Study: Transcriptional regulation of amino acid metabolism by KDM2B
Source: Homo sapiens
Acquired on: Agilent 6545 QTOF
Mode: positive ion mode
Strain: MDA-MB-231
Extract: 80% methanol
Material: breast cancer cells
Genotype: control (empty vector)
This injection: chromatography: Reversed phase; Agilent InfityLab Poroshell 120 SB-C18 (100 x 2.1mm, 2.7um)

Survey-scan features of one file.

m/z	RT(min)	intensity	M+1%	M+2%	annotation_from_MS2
508.712	1.19	2.2e6	-	-
558.640	1.19	2.1e6	-	-
514.677	1.19	2.1e6	-	-
452.751	1.19	2.1e6	-	-
556.641	1.19	1.9e6	-	-
328.756	1.19	1.8e6	-	-
444.719	1.19	1.8e6	-	-
394.792	1.19	1.8e6	-	-
568.669	1.19	1.7e6	-	-
446.669	1.19	1.7e6	-	-
206.055	1.21	6.1e7	-	-
280.091	1.21	1.9e7	8	-
314.778	1.21	1.3e7	-	-
219.026	1.21	1.3e7	5	8
372.737	1.21	8.5e6	-	-
316.776	1.21	8.4e6	-	-
374.735	1.21	6.7e6	-	-
430.696	1.21	5.8e6	-	-
432.693	1.21	5.3e6	-	-
264.013	1.21	4.6e6	-	-
112.037	1.21	4.6e6	-	-
370.740	1.21	4.4e6	-	-
456.720	1.21	3.6e6	-	-
490.652	1.21	3.1e6	-	-
222.029	1.21	2.9e6	-	-
274.791	1.21	2.8e6	-	-
488.654	1.21	2.7e6	-	-
458.717	1.21	2.4e6	-	-
390.708	1.21	2.4e6	-	-
285.995	1.21	2.3e6	-	-
428.698	1.21	2.2e6	-	-
492.647	1.21	2.0e6	-	-
548.610	1.21	2.0e6	-	-
448.667	1.21	1.8e6	-	-
546.613	1.21	1.7e6	-	-
203.052	1.22	8.9e7	7	-
104.107	1.22	8.5e7	5	-
169.058	1.22	3.0e7	-	-	C5H10N2O3 [M+Na]+
175.119	1.22	1.1e7	6	-	Arginine, C6H14N4O2 [M+H]+
191.040	1.22	1.1e7	-	-
143.988	1.22	8.9e6	-	-
271.964	1.22	8.5e6	5	-
214.005	1.22	6.4e6	7	-
188.175	1.22	6.4e6	-	-
249.982	1.22	5.7e6	-	-
260.862	1.22	5.7e6	-	-
142.047	1.22	5.6e6	5	-
318.820	1.22	4.5e6	-	-
164.029	1.22	3.0e6	-	-
329.922	1.22	2.8e6	-	-
248.998	1.22	2.7e6	-	-
145.985	1.22	2.6e6	-	-
320.966	1.22	2.4e6	24	-
156.076	1.22	2.2e6	-	-
251.979	1.22	1.9e6	-	-
331.919	1.22	1.9e6	-	-
376.927	1.22	1.8e6	-	-
306.957	1.22	1.8e6	-	-
389.878	1.22	1.8e6	-	-
151.047	1.22	1.7e6	-	-
184.073	1.23	1.4e8	-	-	C5H15NO4P [M]+
147.076	1.23	8.4e7	-	-
258.109	1.23	4.8e7	8	1	C8H21NO6P+
130.050	1.23	4.6e7	-	-
142.948	1.23	4.5e7	-	-
192.024	1.23	2.0e7	5	-
120.065	1.23	1.3e7	-	-
90.055	1.23	1.0e7	-	-
84.045	1.23	8.1e6	-	-
261.010	1.23	4.1e6	8	33
318.969	1.23	3.2e6	-	-
383.115	1.23	2.8e6	12	-
342.847	1.23	2.4e6	-	-
391.923	1.23	2.3e6	-	-
310.998	1.23	2.2e6	-	-
137.071	1.24	1.8e8	8	-
162.112	1.24	5.9e7	7	-	C7H16NO3+
120.966	1.24	2.1e7	-	-
311.982	1.24	8.3e6	6	-
102.055	1.24	6.1e6	-	-
333.964	1.24	5.3e6	-	-
320.864	1.24	4.1e6	-	-
126.022	1.24	3.7e6	-	-	C2H7NO3S [M+H]+
152.031	1.24	2.8e6	-	-
140.037	1.24	2.7e6	-	-
380.969	1.24	1.7e6	-	-
148.060	1.25	1.2e8	6	1	glutamic acid, C5H9NO4 [M+H]+
98.984	1.25	1.2e8	-	-
170.042	1.25	4.1e7	6	1
118.086	1.25	2.1e7	4	-
262.906	1.25	1.2e7	-	-
290.000	1.25	8.8e6	6	-
323.010	1.25	6.2e6	7	-
240.924	1.25	4.6e6	-	-
409.958	1.25	3.9e6	-	-
131.010	1.25	3.2e6	-	-
158.921	1.25	3.0e6	-	-
431.941	1.25	3.0e6	7	-
453.923	1.25	2.2e6	-	-
387.977	1.25	1.8e6	-	-
382.865	1.26	4.3e6	-	-
309.128	1.26	3.5e6	-	-
198.097	1.26	3.4e6	-	-
227.124	1.26	2.3e6	-	-	C8H15N6O2+
278.880	1.26	1.7e6	-	-
360.882	1.26	1.7e6	-	-
265.111	1.27	2.2e7	12	5	C12H17N4OS+
114.066	1.27	1.8e7	-	-
122.071	1.27	2.3e6	-	-
132.077	1.29	2.0e8	5	1
129.066	1.29	4.3e6	-	-
263.145	1.29	2.6e6	10	-
154.058	1.29	1.9e6	-	-
146.117	1.31	1.4e7	-	-
310.113	1.31	3.7e6	14	-
332.094	1.31	2.2e6	10	-
116.071	1.33	5.9e8	6	-	C5H10NO2+
145.049	1.33	5.0e6	-	-	C6H9O4+
231.133	1.33	3.7e6	13	-
138.052	1.34	2.2e7	5	-
179.048	1.34	7.9e6	-	-	Cys-gly, C5H10N2O3S [M+H]+
162.076	1.34	4.9e6	-	-
201.030	1.34	3.0e6	-	-
160.034	1.34	2.8e6	-	-
244.079	1.34	2.5e6	-	-
161.092	1.34	2.0e6	-	-
674.034	1.35	3.3e6	18	8
219.097	1.36	2.5e6	-	-
652.052	1.37	5.1e6	18	-
335.094	1.37	2.4e6	14	-
90.977	1.37	2.3e6	-	-
630.069	1.38	3.7e6	23	5
296.046	1.40	2.8e6	9	35
472.000	1.41	9.3e6	10	-
493.983	1.41	2.5e6	-	-
127.039	1.41	2.1e6	-	-
428.036	1.42	3.7e7	10	2
450.018	1.42	2.6e7	11	2	Adenosine 5'-diphosphate, C10H15N5O10P2 [M+Na]+
118.086	1.42	2.2e7	6	-
193.064	1.42	1.0e7	-	-
324.058	1.42	7.9e6	-	-
131.118	1.42	7.6e6	-	-
128.070	1.42	4.7e6	-	-	C6H10NO2+
194.048	1.42	4.6e6	-	-	C6H12NO4S+
175.107	1.42	4.2e6	-	-
277.102	1.42	4.1e6	-	-	C10H17N2O7+
101.060	1.42	4.0e6	-	-	C5H9O2+
346.040	1.42	3.7e6	-	-
198.088	1.42	3.6e6	-	-	C8H17KNO2+
185.128	1.42	3.5e6	19	-
100.076	1.42	2.6e6	-	-
136.042	1.42	2.4e6	-	-
173.092	1.42	2.3e6	-	-
104.071	1.42	2.2e6	-	-
278.122	1.43	4.8e6	13	-
529.983	1.43	3.5e6	12	3
146.081	1.43	3.3e6	-	-
508.002	1.43	2.9e6	-	-
369.248	1.43	2.5e6	18	-
347.155	1.43	2.5e6	-	-
170.096	1.43	2.2e6	-	-
229.118	1.43	2.1e6	12	-
444.030	1.44	4.4e6	10	2
160.133	1.44	4.1e6	-	-	C8H18NO2+
466.013	1.44	4.0e6	-	-
192.032	1.44	2.7e6	-	-	C6H10NO4S+
245.113	1.44	2.5e6	-	-
551.965	1.44	2.0e6	11	-
487.995	1.44	1.8e6	-	-
157.011	1.45	4.5e7	5	-
178.992	1.45	1.4e7	-	-
167.092	1.45	4.2e6	7	-
242.641	1.45	3.8e6	24	-
347.024	1.46	6.0e6	14	-
325.042	1.46	5.3e6	14	-
141.066	1.46	3.9e6	-	-
200.974	1.46	2.8e6	4	-
244.092	1.46	2.4e6	-	-
369.006	1.46	2.4e6	15	-
170.042	1.49	1.2e7	6	-
106.050	1.49	2.0e6	-	-	C3H8NO3+
164.930	1.50	1.8e6	-	-
162.076	1.52	7.4e6	-	-	Glutamic acid gamma methyl ester, C6H11NO4 [M+H]+
254.588	1.52	4.5e6	22	-
118.086	1.53	5.0e8	5	-
140.068	1.53	1.8e7	6	-
361.182	1.53	3.1e6	14	-	C13H25N6O6+
508.170	1.53	2.8e6	21	-
190.992	1.53	2.6e6	-	-
235.164	1.53	1.8e6	-	-	C10H23N2O4+
204.123	1.54	6.9e7	10	-	C9H18NO4+
392.032	1.56	6.4e6	10	2
348.070	1.57	1.2e8	11	2
370.051	1.57	2.9e7	10	2
695.131	1.57	5.4e6	25	5	C20H29N10O14P2+
717.115	1.57	3.1e6	27	-	C20H28N10NaO14P2+
136.062	1.59	1.2e7	-	-
338.101	1.59	5.9e6	11	4
211.068	1.59	4.8e6	-	-
189.087	1.60	5.4e6	-	-
